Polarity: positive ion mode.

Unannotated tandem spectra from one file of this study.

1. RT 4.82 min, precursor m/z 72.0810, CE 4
-----
50.5128; 6
54.2693; 5
55.0514; 7
59.9441; 5
65.1312; 11
65.2314; 11
65.7011; 5
67.6873; 5
68.1275; 5
72.0829; 100
-----

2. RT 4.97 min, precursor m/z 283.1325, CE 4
-----
70.0660; 5
116.0708; 18
123.0111; 5
135.0304; 4
152.0567; 42
153.0594; 3
168.0695; 100
169.0713; 7
170.0656; 5
-----

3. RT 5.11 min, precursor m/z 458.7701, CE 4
-----
122.9247; 100
124.9234; 13
206.8862; 61
208.8846; 14
290.8484; 12
292.8463; 2
-----

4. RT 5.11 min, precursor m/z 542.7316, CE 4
-----
122.9252; 89
124.9230; 13
206.8861; 100
208.8858; 19
290.8477; 47
292.8455; 12
-----

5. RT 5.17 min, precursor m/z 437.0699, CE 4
-----
59.0472; 3
81.0672; 2
89.0586; 4
98.9832; 2
126.1033; 2
133.0876; 4
136.8671; 2
139.9156; 4
146.8868; 3
171.9478; 3
214.0545; 2
239.1517; 2
264.8745; 2
351.2708; 2
351.3806; 2
357.9893; 3
359.0146; 2
377.1717; 3
408.2381; 5
409.0705; 13
415.2452; 2
437.0697; 100
-----

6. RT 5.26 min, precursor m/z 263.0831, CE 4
-----
81.0459; 8
87.0782; 2
95.9055; 3
122.0719; 100
123.0752; 21
123.1117; 2
144.0494; 20
147.0748; 3
153.1606; 2
160.9667; 12
168.0827; 3
173.1312; 2
200.1459; 3
207.1054; 3
219.1726; 4
221.1030; 2
263.0814; 24
-----

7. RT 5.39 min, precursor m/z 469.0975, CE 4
-----
70.9702; 1
75.0867; 1
89.0578; 1
97.1043; 1
98.1060; 1
104.0695; 1
128.1491; 2
133.0849; 2
158.0834; 1
175.0024; 20
177.0014; 2
212.8418; 1
240.8641; 1
245.2380; 1
300.2406; 1
301.1030; 1
308.0540; 1
341.1635; 1
349.2090; 1
368.9567; 1
451.3773; 1
469.0980; 100
-----

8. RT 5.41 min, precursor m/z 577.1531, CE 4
-----
71.0636; 1
104.0722; 1
110.0720; 1
137.9025; 1
185.0988; 1
206.0215; 1
234.0642; 1
234.8446; 1
263.0822; 1
264.0884; 1
266.0477; 1
326.0486; 1
353.1578; 1
355.1980; 2
376.9502; 1
399.0017; 1
432.9676; 1
465.2554; 1
494.8181; 1
497.1310; 1
544.2523; 1
577.1539; 100
-----

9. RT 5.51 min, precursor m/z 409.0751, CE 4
-----
70.0633; 2
74.0626; 2
114.0568; 6
115.0360; 2
132.0676; 11
145.0370; 2
149.0231; 2
151.0744; 2
171.1082; 1
194.0497; 2
197.0480; 1
199.1010; 2
199.1194; 1
213.1208; 2
223.1033; 2
224.0936; 2
243.2634; 2
266.0506; 2
294.1591; 1
310.1704; 2
346.2438; 1
409.0746; 100
-----

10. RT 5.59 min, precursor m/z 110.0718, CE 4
-----
52.9246; 29
58.9199; 37
81.9110; 26
82.0514; 28
84.0771; 26
110.0700; 100
-----

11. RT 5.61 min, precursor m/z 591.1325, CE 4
-----
72.8860; 1
74.0593; 1
85.0301; 2
138.0845; 1
171.0805; 1
176.1147; 1
214.1016; 1
233.1098; 2
251.1133; 1
252.9999; 1
292.0943; 1
320.3014; 1
326.9278; 1
330.8037; 1
332.0384; 1
362.1721; 1
378.1582; 1
378.6854; 1
448.1706; 1
543.1099; 1
573.1090; 2
591.1328; 100
-----

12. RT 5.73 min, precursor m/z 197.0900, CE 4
-----
63.0018; 5
74.0981; 7
81.0703; 3
92.0443; 2
100.0745; 3
100.1165; 4
109.1006; 3
137.0477; 4
138.0545; 3
152.0669; 100
153.0757; 3
153.1058; 2
162.0977; 2
180.0632; 6
183.0905; 4
188.8031; 2
197.0916; 61
-----

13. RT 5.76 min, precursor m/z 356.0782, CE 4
-----
134.0191; 100
135.0223; 4
144.9944; 4
245.0490; 14
246.0503; 2
247.1093; 12
-----

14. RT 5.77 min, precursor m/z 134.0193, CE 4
-----
50.8953; 5
52.0606; 9
55.0612; 10
57.9553; 8
58.9482; 6
59.9312; 7
62.0490; 10
65.9715; 9
79.0613; 7
81.0672; 8
85.9464; 13
86.9128; 18
91.0531; 10
93.0073; 5
94.1289; 12
109.0629; 8
109.9331; 8
119.8376; 8
125.8347; 6
128.9615; 7
132.0006; 7
134.0202; 100
-----

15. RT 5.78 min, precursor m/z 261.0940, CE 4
-----
62.9819; 3
86.9933; 7
159.0509; 6
175.0841; 2
177.0626; 6
185.0297; 2
200.0763; 6
201.0612; 64
202.0495; 3
202.0640; 4
219.0745; 34
220.0744; 3
226.0566; 4
244.0666; 7
261.0947; 100
-----

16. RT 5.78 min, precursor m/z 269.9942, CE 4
-----
134.0193; 100
135.0219; 4
-----

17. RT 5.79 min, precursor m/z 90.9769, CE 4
-----
59.3777; 48
62.1061; 100
72.6290; 39
-----

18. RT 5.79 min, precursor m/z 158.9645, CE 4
-----
59.9303; 10
60.0833; 10
62.0382; 9
63.0197; 9
72.8932; 12
85.0251; 28
86.0616; 15
89.8968; 12
90.9782; 82
96.8538; 9
97.0236; 9
97.0873; 9
97.1025; 13
102.0917; 96
103.0370; 100
108.9541; 10
112.1172; 8
119.0799; 15
132.9987; 11
148.8680; 24
150.0096; 15
158.9627; 9
-----

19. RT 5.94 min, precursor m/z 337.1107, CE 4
-----
54.8993; 1
124.8662; 1
175.0572; 4
195.1020; 1
205.0601; 1
337.1112; 100
-----

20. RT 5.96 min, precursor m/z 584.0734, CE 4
-----
146.0193; 13
210.0177; 100
211.0210; 7
212.0146; 6
397.0457; 69
398.0466; 11
399.0432; 8
584.0745; 30
-----

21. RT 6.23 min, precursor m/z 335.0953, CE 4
-----
101.0588; 1
109.1084; 1
149.0229; 1
171.1441; 1
190.0539; 1
191.0442; 3
198.8828; 1
202.9731; 1
203.0512; 1
217.0078; 1
223.1171; 1
275.0709; 1
295.1931; 1
325.0714; 1
335.0949; 100
-----

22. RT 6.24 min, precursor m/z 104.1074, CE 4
-----
50.9244; 100
58.0642; 93
91.9623; 67
104.1100; 85
-----

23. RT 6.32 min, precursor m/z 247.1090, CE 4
-----
62.0311; 6
99.0809; 3
123.1184; 8
125.1081; 26
126.1085; 6
144.9936; 100
145.9960; 8
146.9902; 9
147.1269; 3
156.1310; 4
159.1100; 4
163.0727; 5
173.1017; 6
177.1257; 4
179.1347; 5
184.1043; 4
188.0447; 3
188.1207; 3
190.0502; 38
192.0460; 8
244.7333; 4
247.1077; 78
-----

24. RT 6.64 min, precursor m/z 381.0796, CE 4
-----
87.0453; 3
91.1242; 3
105.8842; 3
109.1051; 4
138.0498; 3
144.9946; 3
155.0418; 5
156.0758; 4
169.0933; 3
192.0174; 3
195.1218; 3
224.8999; 7
237.0977; 4
247.1144; 4
250.2202; 4
266.0777; 5
335.2794; 3
346.1523; 4
353.1060; 5
362.1994; 5
365.1067; 10
381.0803; 100
-----

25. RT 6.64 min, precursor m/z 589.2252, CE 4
-----
125.1057; 2
144.9933; 7
190.0518; 4
246.0783; 2
247.1089; 100
248.1144; 12
249.1064; 6
-----

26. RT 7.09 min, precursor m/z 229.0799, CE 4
-----
51.9319; 4
67.0540; 4
72.0849; 6
88.0768; 5
95.0849; 9
107.0234; 4
109.0699; 9
109.0966; 5
116.1051; 4
123.0787; 5
130.1245; 6
139.0466; 5
147.1138; 4
155.0719; 5
170.0437; 4
173.9265; 4
174.1256; 8
183.0870; 6
194.9330; 5
212.0722; 5
213.0573; 5
229.0811; 100
-----

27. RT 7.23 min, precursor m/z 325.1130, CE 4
-----
85.0276; 2
88.0281; 3
97.0300; 5
98.9846; 100
117.0920; 2
127.0381; 2
133.1015; 3
153.0657; 2
174.9915; 10
201.0482; 2
325.1162; 3
-----

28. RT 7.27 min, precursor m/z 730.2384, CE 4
-----
509.1451; 1
712.2233; 1
730.2388; 100
-----

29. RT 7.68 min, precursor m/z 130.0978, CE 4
-----
59.9185; 46
63.9708; 60
67.9970; 56
69.9563; 35
70.0655; 99
71.0453; 100
71.0559; 90
84.0495; 91
85.0497; 89
88.1126; 39
89.9712; 35
97.0510; 43
103.8541; 64
105.8618; 33
110.0541; 72
112.0791; 64
112.1168; 91
114.1004; 58
116.0689; 79
121.8968; 52
127.9992; 48
-----

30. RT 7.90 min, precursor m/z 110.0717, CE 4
-----
59.9778; 37
61.0858; 40
66.0316; 39
72.8944; 47
77.9958; 40
83.0590; 51
95.0596; 33
97.0695; 40
110.0693; 100
-----

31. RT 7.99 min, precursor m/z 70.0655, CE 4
-----
50.1716; 65
50.3762; 46
50.5771; 40
51.7778; 44
52.0665; 30
55.0685; 61
56.5751; 39
58.6827; 44
58.9091; 47
59.7565; 39
60.0788; 47
60.2602; 47
60.2853; 46
60.5366; 39
61.6488; 49
63.1200; 100
63.5395; 49
63.7915; 40
64.5474; 58
66.0636; 56
67.3936; 63
70.0681; 75
-----

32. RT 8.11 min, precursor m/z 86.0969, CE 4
-----
51.6730; 17
53.9738; 13
66.3053; 15
72.8833; 22
86.0974; 100
-----

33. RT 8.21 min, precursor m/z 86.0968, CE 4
-----
55.9896; 97
63.9036; 75
69.0420; 83
70.0660; 58
79.8794; 78
82.0272; 100
-----

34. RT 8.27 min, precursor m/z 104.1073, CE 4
-----
50.9521; 42
51.9797; 68
52.9733; 46
54.0726; 52
58.0350; 44
65.0082; 46
66.9123; 62
81.9374; 100
83.9442; 36
86.0616; 54
91.0529; 40
92.9769; 52
96.0915; 50
104.1059; 34
-----

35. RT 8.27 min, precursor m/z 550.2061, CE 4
-----
104.1076; 50
105.1103; 2
184.0735; 88
185.0761; 7
198.0924; 3
367.1392; 100
368.1411; 14
369.1472; 2
550.2051; 3
-----

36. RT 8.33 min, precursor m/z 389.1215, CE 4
-----
86.0965; 3
89.0610; 2
101.0607; 2
104.1075; 22
111.0445; 3
129.0533; 5
146.9823; 34
149.0224; 21
184.0728; 12
206.0559; 100
207.0580; 5
222.0326; 3
367.1400; 12
389.1212; 9
-----

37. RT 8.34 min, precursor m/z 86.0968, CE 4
-----
58.9247; 38
59.9976; 56
60.9495; 65
61.0088; 42
62.9236; 56
64.0940; 100
65.9801; 46
70.0567; 52
70.0659; 79
71.0676; 61
74.9519; 48
74.9611; 61
79.9869; 73
-----

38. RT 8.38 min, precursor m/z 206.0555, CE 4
-----
58.0645; 2
61.0845; 3
63.9920; 3
71.0751; 3
84.0536; 2
86.0956; 27
87.1004; 4
104.0610; 3
119.0876; 3
125.0946; 3
142.0865; 3
146.9827; 100
148.0338; 2
149.0587; 15
152.1469; 2
166.8917; 2
166.9905; 2
171.8422; 2
176.9000; 4
184.0747; 3
206.0546; 24
-----

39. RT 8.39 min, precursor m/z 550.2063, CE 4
-----
104.1075; 59
105.1106; 4
184.0739; 100
185.0760; 3
186.0766; 3
198.0867; 3
206.0559; 4
287.1698; 4
327.1553; 3
367.1408; 96
368.1441; 9
369.1450; 3
370.1487; 3
550.2047; 4
-----

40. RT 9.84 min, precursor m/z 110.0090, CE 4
-----
53.9663; 41
56.8962; 93
58.0726; 52
65.0966; 64
68.0513; 52
70.0988; 45
71.9007; 57
72.9370; 64
77.0389; 68
78.8709; 50
78.8959; 70
83.9555; 41
92.9388; 100
95.1285; 91
-----
